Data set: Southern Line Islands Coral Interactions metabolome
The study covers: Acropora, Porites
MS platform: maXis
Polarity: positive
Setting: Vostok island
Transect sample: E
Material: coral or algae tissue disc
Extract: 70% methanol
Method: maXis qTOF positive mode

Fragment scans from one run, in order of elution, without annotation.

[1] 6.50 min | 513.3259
strong (>30%): 133.100 163.145 167.141 176.982 177.194 184.074 187.040 195.057 203.170 223.140 234.152 234.255 237.174 238.998 266.164 279.226 311.205 342.190 347.163 354.935 369.106 379.208 412.970 451.109 451.231 457.251 461.209 492.331

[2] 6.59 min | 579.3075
strong (>30%): 353.265
medium (5-30%): 115.035 164.927 167.019 212.983 213.008 230.994 240.063 242.293 243.116 248.999 249.021 272.138 281.062 284.097 315.191 341.042 354.267 363.250 373.269 395.260 395.292 477.119 519.270 561.260 576.384 577.381 577.438

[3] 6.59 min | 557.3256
strong (>30%): 239.235 313.272
medium (5-30%): 95.084 97.063 97.102 109.099 123.115 141.164 151.148 161.054 194.878 209.073 221.193 221.223 240.239 251.072 257.248 263.161 279.187 289.152 300.087 313.312 314.274 331.279 357.134 416.324 446.843 555.154

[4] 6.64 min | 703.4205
strong (>30%): 87.106 146.051 242.289 245.135 275.165 325.186 341.193 347.182 349.158 360.178 361.229 389.246 391.263 421.205 431.062 457.119 515.162 529.284 542.288 546.577 600.370 601.258 602.269 619.352 640.332 641.264 701.237 701.438

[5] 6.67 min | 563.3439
strong (>30%): 135.082 137.063 149.027 155.072 170.110 179.110 219.094 234.194 264.199 277.169 285.008 309.117 317.160 319.223 341.211 351.124 367.196 406.804 410.171 411.858 417.073 443.238 447.986 465.360 491.766 509.238 521.242 561.378

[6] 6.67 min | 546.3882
strong (>30%): 104.106 184.072 236.147 457.289
medium (5-30%): 124.996 125.947 140.148 154.023 203.108 232.118 237.151 263.126 269.146 270.320 280.910 303.147 341.192 366.311 425.698 441.284 458.077 458.291 485.281 487.291 528.358 528.373 528.419 539.203

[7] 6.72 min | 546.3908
strong (>30%): 236.148 457.291 458.291
medium (5-30%): 106.047 135.083 146.979 157.101 176.982 184.069 188.104 223.113 251.089 251.136 268.158 270.222 279.139 301.126 301.135 380.977 381.261 426.927 439.813 449.162 473.273 485.259 486.268 528.358 544.355

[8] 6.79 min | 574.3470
strong (>30%): 230.988 239.235 313.050 313.267 353.263 445.264 446.264
medium (5-30%): 212.982 224.092 251.132 257.245 279.120 293.193 295.101 295.187 298.149 315.153 317.205 319.137 320.293 348.948 418.096 445.422 505.334 515.224 571.263 571.401 572.373

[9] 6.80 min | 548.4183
strong (>30%): 236.151
medium (5-30%): 117.074 143.079 144.104 177.162 200.126 202.997 210.105 237.155 239.157 256.304 267.156 321.164 333.202 339.132 346.192 353.223 365.146 416.755 431.342 469.258 485.491 486.294 491.275 506.456 530.386 532.383 544.070

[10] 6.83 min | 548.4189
strong (>30%): 236.147 237.152
medium (5-30%): 130.086 144.097 149.098 164.920 184.080 214.875 222.988 223.090 271.063 289.183 293.136 301.145 319.173 324.035 357.248 365.135 402.197 428.355 429.204 430.735 437.033 459.198 466.417 478.056 487.313 545.786

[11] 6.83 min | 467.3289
strong (>30%): 99.044 105.108 133.093 168.076 173.132 179.987 181.086 195.096 223.098 234.149 251.076 286.304 287.314 303.182 327.012 327.188 328.984 348.789 350.166 359.181 359.250 365.149 406.257 448.276 451.062 460.192 464.289 465.240

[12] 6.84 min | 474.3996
strong (>30%): 236.148
medium (5-30%): 97.026 113.002 115.039 122.102 123.043 124.078 132.087 150.069 160.147 162.107 201.048 206.151 235.139 260.007 261.920 307.149 317.171 321.275 328.240 334.341 335.211 352.946 385.184 392.824 405.163 415.254 456.523
